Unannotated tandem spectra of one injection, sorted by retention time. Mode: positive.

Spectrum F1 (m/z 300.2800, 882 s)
(282.2791 23)
(282.1351 54)
(264.2348 34)
(263.7329 272)
(222.0989 94)
(221.0955 37)
(216.1473 22)
(204.0882 62)
(141.1470 21)
(140.1432 999)
(123.1163 33)
(104.0704 28)

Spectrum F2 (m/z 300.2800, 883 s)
(292.0284 175)
(283.1611 336)
(282.2922 276)
(272.1394 56)
(265.2640 37)
(263.7663 292)
(258.3207 51)
(256.1572 21)
(254.3038 42)
(244.2888 94)
(242.0628 21)
(240.2359 59)
(225.9170 39)
(199.0684 51)
(140.1452 999)

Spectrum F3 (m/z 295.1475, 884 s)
(278.2456 122)
(277.1894 999)
(267.2216 54)
(259.2002 88)
(253.2641 72)
(249.1945 116)
(239.2161 53)
(238.1910 253)
(237.2631 76)
(235.1745 55)
(233.1171 33)
(225.1549 32)
(224.2794 25)
(221.0306 43)
(219.2267 41)
(217.0488 412)
(211.1306 35)
(209.2345 34)
(196.2143 78)
(195.2274 85)
(193.1240 32)
(189.2072 26)
(183.1950 35)
(181.1985 80)
(180.1164 29)
(179.1318 22)
(167.2146 58)
(165.9813 24)
(163.2143 27)
(155.1806 24)
(153.1923 42)
(151.1910 27)
(138.1341 24)
(137.1371 67)
(123.0751 27)
(113.0324 21)

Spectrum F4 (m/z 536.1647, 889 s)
(503.1075 26)
(415.0358 430)
(359.0278 164)
(355.0697 23)
(344.9759 225)
(341.0170 77)
(326.9651 24)
(299.0612 999)
(281.0506 566)
(239.0947 63)
(225.0425 33)
(223.0632 102)
(221.0840 100)
(167.0551 174)
(149.0446 480)

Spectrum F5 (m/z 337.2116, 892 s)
(319.2589 999)
(309.1690 89)
(301.2428 242)
(291.3128 44)
(283.2946 73)
(281.1542 123)
(279.2299 40)
(277.3312 61)
(263.2076 53)
(251.2179 49)
(249.0968 38)
(245.2948 43)
(243.1250 22)
(237.1827 30)
(235.1467 38)
(225.1215 22)
(223.1244 48)
(209.1143 83)
(207.1447 32)
(205.1106 31)
(195.1731 44)
(193.1514 51)
(191.2140 115)
(189.1087 29)
(181.1452 32)
(179.1354 33)
(177.1092 78)
(165.1328 28)
(163.1918 33)
(151.1050 50)
(149.0176 31)
(137.0480 38)
(135.1696 21)
(125.1011 43)
(123.0634 42)
(109.1319 38)

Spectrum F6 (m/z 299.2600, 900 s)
(282.3017 983)
(281.1388 999)
(271.9036 33)
(271.1930 250)
(270.1681 53)
(267.2180 56)
(264.2130 34)
(263.2215 79)
(257.2109 157)
(255.2339 40)
(253.2397 181)
(246.0713 49)
(243.8710 30)
(243.1678 577)
(241.1623 114)
(240.0851 47)
(239.0755 389)
(237.1928 33)
(225.1968 160)
(221.2014 139)
(217.1955 70)
(215.1105 111)
(211.1028 41)
(207.1778 36)
(201.0836 38)
(200.0493 37)
(199.0092 899)
(197.1078 33)
(186.7800 38)
(185.2250 45)
(183.0668 37)
(177.1325 60)
(156.1383 35)
(135.0541 62)
(104.9556 67)
(83.0972 56)

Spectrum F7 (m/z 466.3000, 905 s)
(408.2483 999)
(390.2376 152)
(348.2695 39)
(306.1818 54)
(289.1638 88)
(278.6942 32)
(220.1347 38)
(214.0500 39)
(146.1692 35)
(124.0456 42)
(106.8918 56)

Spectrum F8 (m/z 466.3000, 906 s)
(449.2457 200)
(448.2861 232)
(436.4404 26)
(435.3330 28)
(431.3884 35)
(430.4512 21)
(425.1375 56)
(421.2654 24)
(420.2104 30)
(408.3205 999)
(407.3973 49)
(406.3336 29)
(403.3227 50)
(393.3587 23)
(385.3627 25)
(364.2778 20)
(289.2533 20)

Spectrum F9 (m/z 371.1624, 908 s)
(355.1707 204)
(354.2362 113)
(353.2625 999)
(343.3745 87)
(339.2935 106)
(335.3348 142)
(329.1571 357)
(327.2726 111)
(325.2544 291)
(324.3236 47)
(315.3372 153)
(313.1831 72)
(311.1418 183)
(310.2379 43)
(297.2332 58)
(285.2952 60)
(283.2909 111)
(271.1797 42)
(269.1514 57)
(268.2971 585)
(259.0741 314)
(257.2263 40)
(249.1885 143)
(248.1375 141)
(247.2074 67)
(241.1420 88)
(233.1157 207)
(227.1764 36)
(221.2495 44)
(205.1592 55)
(195.0368 32)
(177.1679 32)
(149.1044 64)
(147.1177 48)
(129.1364 66)
(123.0078 40)

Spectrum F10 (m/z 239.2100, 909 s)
(222.1145 219)
(221.1920 999)
(203.2451 54)
(197.1116 22)
(196.1577 95)
(193.2108 135)
(183.0770 38)
(182.1818 206)
(181.1242 23)
(179.1031 48)
(166.1469 70)
(165.1915 32)
(163.2004 22)
(151.1711 28)
(140.1674 44)
(139.0859 91)
(138.0960 75)
(137.1307 49)
(133.0660 31)
(125.1322 43)
(124.1038 134)
(113.0749 31)
(85.0344 44)

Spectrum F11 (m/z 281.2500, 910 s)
(264.1565 58)
(263.1907 999)
(253.2685 25)
(245.1832 279)
(239.1952 35)
(238.2393 44)
(237.2991 22)
(235.2119 76)
(225.1364 41)
(224.1808 62)
(223.1374 98)
(221.1568 55)
(211.2323 32)
(207.0543 313)
(206.0626 156)
(205.0929 63)
(197.1894 45)
(193.2095 45)
(181.1544 50)
(179.1134 25)
(165.1402 37)
(153.0722 27)
(151.0855 58)
(150.0580 24)
(149.0183 52)
(141.1161 27)
(139.1098 21)
(137.1303 36)
(123.1165 52)
(111.0809 36)
(109.1455 27)

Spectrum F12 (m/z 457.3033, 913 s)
(414.2419 192)
(399.2518 155)
(386.3395 189)
(372.1663 999)
(311.2599 210)
(308.3611 151)
(304.8318 161)
(299.1604 409)
(295.2426 146)
(255.1195 223)
(254.1314 158)
(201.2205 143)
(199.0736 563)
(187.0469 160)
(149.0597 230)
(149.0110 166)
(146.9814 393)

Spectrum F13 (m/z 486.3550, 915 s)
(477.2304 34)
(470.2884 33)
(469.2540 999)
(468.2269 211)
(451.3523 81)
(445.2394 24)
(443.4175 22)
(441.3515 42)
(439.4120 27)
(438.5079 36)
(428.2896 33)
(427.3024 50)
(426.2595 84)
(423.3375 29)
(411.2874 24)
(401.2283 27)
(400.4795 24)
(399.3057 581)
(351.3727 22)
(123.1213 21)

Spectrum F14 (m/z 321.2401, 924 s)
(304.1729 60)
(303.1618 999)
(293.1801 51)
(285.3537 140)
(279.2510 39)
(277.1877 48)
(275.3067 42)
(263.2485 68)
(261.1848 99)
(249.1999 35)
(247.2672 82)
(245.2840 54)
(243.2200 41)
(237.1056 52)
(235.1499 87)
(233.2393 33)
(219.1393 70)
(215.1453 47)
(209.1033 35)
(199.1764 72)
(195.0938 74)
(193.0458 88)
(189.0510 32)
(181.2215 50)
(179.1534 47)
(178.0482 31)
(177.1563 79)
(165.1222 39)
(163.1432 76)
(156.1144 82)
(151.0457 81)
(149.1239 63)
(137.1298 60)
(135.1512 49)
(123.1531 99)
(109.0410 98)

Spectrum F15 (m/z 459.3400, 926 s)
(451.4062 25)
(450.4791 413)
(442.3350 113)
(441.3393 162)
(423.4304 41)
(404.2138 21)
(403.2350 999)
(401.3634 54)
(399.2820 48)
(387.3253 32)

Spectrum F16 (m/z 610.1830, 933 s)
(418.9938 190)
(415.0354 95)
(400.9840 204)
(359.0261 35)
(355.0692 999)
(344.9752 159)
(339.0381 33)
(299.0608 500)
(285.0089 998)
(281.0504 266)
(268.9780 44)
(266.9991 45)
(239.0944 324)
(225.0419 94)
(221.0837 530)
(167.0550 161)
(149.0445 455)
(91.0574 28)

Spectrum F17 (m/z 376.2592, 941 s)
(359.2184 336)
(358.3267 999)
(348.4168 23)
(346.3070 22)
(341.3092 72)
(340.2961 42)
(333.2515 32)
(332.2149 26)
(331.1895 32)
(330.3595 38)
(320.1751 51)
(318.1984 65)
(317.1645 26)
(316.3559 55)
(312.7451 23)
(302.3007 122)
(299.2297 33)
(294.2881 33)
(293.2264 204)
(292.3053 48)
(289.2326 22)
(277.0518 28)
(271.2520 21)
(264.2165 24)
(247.0724 28)
(232.1130 21)
(207.1358 28)
(195.1923 32)
(170.1815 21)
(163.1676 27)

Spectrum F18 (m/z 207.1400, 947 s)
(189.1518 906)
(179.1687 75)
(171.1780 22)
(165.1250 95)
(164.1672 63)
(163.0812 92)
(161.1211 43)
(151.1411 168)
(149.1305 143)
(137.1085 143)
(133.1055 20)
(129.0656 999)
(125.0877 53)
(124.1576 67)
(123.1652 102)
(119.0390 24)
(115.0144 28)
(110.1161 34)
(109.1059 93)
(95.1028 47)
(91.0568 335)

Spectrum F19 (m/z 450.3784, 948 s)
(434.0724 32)
(433.3040 999)
(361.2241 50)
(289.1714 188)
(217.0862 43)
(145.0572 114)

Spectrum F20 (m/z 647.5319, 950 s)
(638.5073 26)
(630.5329 23)
(629.5456 121)
(600.6824 315)
(536.5533 22)
(535.4868 999)
(534.4866 33)
(526.5353 104)
(509.5331 28)
(508.4902 644)
(488.4886 26)
(460.4631 37)
(396.3760 45)
(140.1655 37)

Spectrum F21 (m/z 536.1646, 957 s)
(503.1077 29)
(415.0361 439)
(359.0281 158)
(355.0699 21)
(344.9761 222)
(341.0171 74)
(326.9657 25)
(299.0614 999)
(281.0508 586)
(239.0950 65)
(225.0427 33)
(223.0634 97)
(221.0841 105)
(167.0553 191)
(149.0447 497)

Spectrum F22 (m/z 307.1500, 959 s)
(293.2527 35)
(290.3130 110)
(289.2654 999)
(279.2463 98)
(275.2795 55)
(271.2740 213)
(265.2687 40)
(261.3173 83)
(251.2138 155)
(249.2869 109)
(247.2749 62)
(235.2891 78)
(233.1687 83)
(229.1974 301)
(223.1557 186)
(215.1715 125)
(209.1919 86)
(205.2352 92)
(201.1703 59)
(195.1881 142)
(193.1019 122)
(191.1180 61)
(185.1670 39)
(179.1497 107)
(167.1499 38)
(166.1486 45)
(165.1821 129)
(163.1049 89)
(137.1432 122)
(129.1156 65)
(128.1408 51)
(125.0977 41)
(124.1331 41)
(123.1305 218)
(95.0680 78)
(81.0780 91)

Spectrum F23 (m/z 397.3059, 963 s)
(380.2862 105)
(379.2536 999)
(361.2262 106)
(356.1467 20)
(355.2780 45)
(353.3155 22)
(351.1449 69)
(341.1913 26)
(339.2576 39)
(338.2487 28)
(337.2259 193)
(335.2881 21)
(323.1378 29)
(309.1655 35)
(304.7625 36)
(299.2398 27)
(275.1128 55)
(271.1359 165)
(269.1822 29)
(267.1729 41)
(257.1621 45)
(253.1264 39)
(225.2037 30)
(208.1335 26)
(207.1754 41)
(193.1526 33)
(163.1450 26)
(149.0021 30)
(135.0401 47)

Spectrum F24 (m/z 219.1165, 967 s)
(202.0338 166)
(201.0993 999)
(200.1494 44)
(191.0167 189)
(178.0238 443)
(177.2125 312)
(175.1915 66)
(173.2043 68)
(172.1627 38)
(169.0366 22)
(163.1409 280)
(162.1718 72)
(161.1089 71)
(158.8460 417)
(157.0651 74)
(149.1670 268)
(141.0238 444)
(137.0636 83)
(135.1062 458)
(121.1416 147)
(109.1075 69)
(107.1236 86)
(104.1311 64)
(93.0695 41)
(89.1169 44)
(69.0649 27)

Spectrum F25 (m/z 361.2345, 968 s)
(344.1411 79)
(343.2193 999)
(342.3572 44)
(333.2440 63)
(329.1631 94)
(325.2421 104)
(319.1973 48)
(317.1819 48)
(316.2649 43)
(315.2675 61)
(305.1986 231)
(303.2007 90)
(301.9856 40)
(300.9698 84)
(298.1835 102)
(287.2238 76)
(285.1204 41)
(269.1322 39)
(259.1854 143)
(253.1674 41)
(249.2103 87)
(247.2730 44)
(243.1337 152)
(239.1506 41)
(235.1381 53)
(233.2158 52)
(231.1665 46)
(227.2571 48)
(221.1512 48)
(205.1607 83)
(195.1239 41)
(191.1355 67)
(151.1045 41)
(149.1425 99)
(137.0252 53)
(132.1092 43)

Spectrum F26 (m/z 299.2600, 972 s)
(282.1864 374)
(281.2519 829)
(271.3138 324)
(270.2491 24)
(267.2259 38)
(263.2611 108)
(257.2772 90)
(255.2504 21)
(254.0696 24)
(253.2863 60)
(243.2070 93)
(241.2506 29)
(239.2861 95)
(229.0627 82)
(225.0305 33)
(222.0016 21)
(221.0883 999)
(220.1304 666)
(219.1357 106)
(207.2222 77)
(206.1684 33)
(205.1689 27)
(201.2081 27)
(199.1503 120)
(197.1876 36)
(194.1002 35)
(183.1585 94)
(182.1851 112)
(181.0918 23)
(179.1918 25)
(168.1379 33)
(157.1859 27)
(149.0475 40)
(142.1667 50)
(141.1256 40)

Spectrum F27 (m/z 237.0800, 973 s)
(237.0835 112)
(218.1619 39)
(195.0357 999)
(166.0941 76)
(165.0908 35)
(152.0785 46)
(151.0751 29)
(134.9783 79)
(116.9678 522)

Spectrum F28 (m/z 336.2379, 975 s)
(319.1907 568)
(318.2377 999)
(308.3413 83)
(306.3084 62)
(301.0799 40)
(300.2595 99)
(294.2268 53)
(291.1954 71)
(290.2723 93)
(282.8255 29)
(280.2502 65)
(279.0726 93)
(278.2570 51)
(277.0378 82)
(276.2823 149)
(260.1879 45)
(252.1797 54)
(248.2715 36)
(237.1741 50)
(233.9927 64)
(223.0797 47)
(222.1756 50)
(220.1377 33)
(213.2082 32)
(209.1876 58)
(208.0078 28)
(204.0276 50)
(196.1995 129)
(192.1522 64)
(164.0862 48)
(151.1347 38)
(149.1475 38)
(143.0471 37)
(123.0129 42)
(116.0916 63)
(115.0872 41)

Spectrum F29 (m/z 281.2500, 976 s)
(264.2483 69)
(263.2514 999)
(246.0813 21)
(245.2717 318)
(239.2249 46)
(238.2832 28)
(235.1873 64)
(225.2739 85)
(223.2363 225)
(221.2564 58)
(211.1302 35)
(207.0994 143)
(206.0943 58)
(205.1393 67)
(197.1711 53)
(193.0933 23)
(189.1037 27)
(183.1399 30)
(179.1480 44)
(175.2276 27)
(169.1395 43)
(167.2053 33)
(165.1981 30)
(153.1286 35)
(151.1346 57)
(149.0605 44)
(141.1029 30)
(139.1143 22)
(135.1787 27)
(127.1673 28)
(125.1327 25)
(123.1199 77)
(111.1401 31)
(109.0896 40)
(97.1244 22)

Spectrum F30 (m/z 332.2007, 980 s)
(315.2217 719)
(314.2028 999)
(300.3215 56)
(297.1927 188)
(296.1442 44)
(290.2762 161)
(288.1569 56)
(287.2060 92)
(286.2048 42)
(281.3083 46)
(279.1998 34)
(277.0773 33)
(276.2249 176)
(274.2614 84)
(273.0225 40)
(272.1410 109)
(262.2285 38)
(258.1356 40)
(255.1696 74)
(248.1681 68)
(247.0493 81)
(244.2318 63)
(234.1444 37)
(232.1265 66)
(222.1190 63)
(219.1968 70)
(216.0834 45)
(208.1806 41)
(206.1089 44)
(204.1656 38)
(173.0775 45)
(171.1074 39)
(163.1247 72)
(157.0843 33)
(151.1772 39)
(149.1322 112)

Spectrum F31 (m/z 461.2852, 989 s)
(443.3562 649)
(361.1630 403)
(348.2858 852)
(251.7499 451)
(172.8887 408)
(149.0594 999)
(140.1431 892)
(135.1173 457)
(134.0434 404)
(123.0799 692)
(109.1014 755)
(103.1119 403)
(100.8572 343)

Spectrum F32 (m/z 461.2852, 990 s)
(452.9701 39)
(445.2935 46)
(444.2946 315)
(443.3467 999)
(442.5237 94)
(426.3138 60)
(425.3760 98)
(420.2375 83)
(419.3467 69)
(418.3315 43)
(415.3513 75)
(405.4570 136)
(404.3889 48)
(403.3484 221)
(401.2253 243)
(399.9512 37)
(397.8667 47)
(387.2867 38)
(384.3187 37)
(359.2738 51)
(357.2457 41)
(355.1519 35)
(353.1891 45)
(349.2669 144)
(348.2736 130)
(347.3056 39)
(341.2463 49)
(340.1406 40)
(339.2126 50)
(331.3899 48)
(321.3484 33)
(313.2613 44)
(283.3035 76)
(269.1242 34)
(217.1626 35)
(151.1819 43)

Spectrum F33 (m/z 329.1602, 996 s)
(312.2636 110)
(311.1799 999)
(301.2219 54)
(293.0518 34)
(287.0967 58)
(285.1473 33)
(283.2551 129)
(272.9959 577)
(271.1822 47)
(269.1072 474)
(268.2543 567)
(259.1409 111)
(255.1052 158)
(253.0042 160)
(251.1076 154)
(245.0717 123)
(243.1562 45)
(235.1351 80)
(227.0320 33)
(217.1112 133)
(215.2266 49)
(213.0441 179)
(209.1306 437)
(207.1220 120)
(203.1696 41)
(201.2049 50)
(197.1222 46)
(189.2193 54)
(187.0501 325)
(183.1641 560)
(165.1252 52)
(163.1266 38)
(157.0472 39)
(149.0415 48)
(128.9522 124)
(95.1128 85)

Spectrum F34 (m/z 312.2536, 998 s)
(295.2370 303)
(294.2226 999)
(284.3416 138)
(281.2247 262)
(276.3279 44)
(270.2912 151)
(268.1410 32)
(267.1595 33)
(266.1933 51)
(262.0600 24)
(254.1470 22)
(252.2067 55)
(238.2436 61)
(234.1198 50)
(228.2251 26)
(227.0839 49)
(216.1931 44)
(207.2187 25)
(206.1205 61)
(197.1892 28)
(193.1466 64)
(183.1602 381)
(182.1053 33)
(171.2165 24)
(167.9906 76)
(161.1883 26)
(153.1110 24)
(152.1459 35)
(149.1832 34)
(141.0310 22)
(125.1277 24)
(123.1131 39)
(118.1063 37)
(117.0738 25)
(98.1043 22)
(97.1042 38)

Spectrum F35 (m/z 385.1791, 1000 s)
(368.3218 254)
(367.2423 999)
(366.4293 149)
(357.2491 106)
(355.2882 120)
(353.2327 152)
(349.2817 123)
(343.3054 69)
(340.2945 223)
(339.2822 234)
(338.2387 61)
(336.2895 53)
(329.0070 271)
(326.2272 65)
(325.2608 130)
(322.2483 56)
(311.2703 78)
(309.2529 55)
(307.1087 104)
(287.1143 58)
(272.3001 55)
(268.0622 69)
(265.1412 78)
(263.1589 100)
(262.1913 68)
(259.1979 73)
(252.8466 69)
(251.1831 54)
(247.1851 167)
(241.2182 68)
(231.1655 63)
(219.1551 60)
(207.0916 52)
(193.0766 64)
(187.0823 53)
(103.0533 105)

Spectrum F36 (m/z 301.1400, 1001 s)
(291.8053 80)
(284.0536 33)
(283.1756 999)
(273.2794 160)
(265.1605 36)
(263.9061 79)
(258.9910 62)
(257.1661 93)
(255.2400 142)
(247.2321 44)
(245.1461 251)
(243.2202 135)
(241.1345 117)
(239.1820 63)
(231.1241 52)
(229.2072 50)
(227.1313 151)
(217.0200 174)
(215.1998 47)
(213.1390 65)
(203.0222 155)
(201.0994 297)
(199.0876 46)
(187.1329 38)
(179.1372 209)
(177.1454 47)
(175.1455 86)
(173.1467 56)
(163.0918 100)
(161.1281 139)
(153.0138 130)
(151.0036 192)
(149.0873 290)
(140.1667 91)
(135.0570 307)
(125.1482 110)

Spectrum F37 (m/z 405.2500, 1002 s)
(405.2487 32)
(375.2510 617)
(321.1918 97)
(303.1812 999)
(291.1938 201)
(220.1076 23)
(219.1236 32)
(135.0664 27)

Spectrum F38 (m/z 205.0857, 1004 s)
(188.1306 48)
(187.1757 125)
(177.1064 26)
(164.1111 24)
(149.1682 354)
(135.1016 999)
(125.0900 31)
(109.1206 89)
(95.1037 25)

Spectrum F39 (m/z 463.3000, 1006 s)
(454.8571 604)
(446.1833 420)
(445.3487 371)
(444.3460 81)
(428.3176 20)
(427.4411 35)
(417.3889 37)
(407.3675 20)
(405.8876 44)
(405.2489 999)
(404.2975 34)
(403.2236 83)
(401.3186 22)
(389.3495 23)
(376.2936 43)
(375.4084 22)
(370.8155 79)
(362.2952 25)

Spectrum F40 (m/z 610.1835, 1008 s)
(489.0535 22)
(418.9945 79)
(415.0354 96)
(400.9840 98)
(373.0797 24)
(355.0693 999)
(344.9758 56)
(299.0610 227)
(285.0091 270)
(281.0504 130)
(239.0944 160)
(225.0423 27)
(221.0839 241)
(167.0549 60)
(149.0445 168)

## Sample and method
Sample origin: Homo sapiens
Acquired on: LTQ Orbitrap Velos
Material: primary human airway epithelial cells
Treatment: icMERS-CoV infection
Extract: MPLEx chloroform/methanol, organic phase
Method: lipidomics, positive mode, LTQ Orbitrap Velos, HSS T3 column
Time: 0 h
Dataset: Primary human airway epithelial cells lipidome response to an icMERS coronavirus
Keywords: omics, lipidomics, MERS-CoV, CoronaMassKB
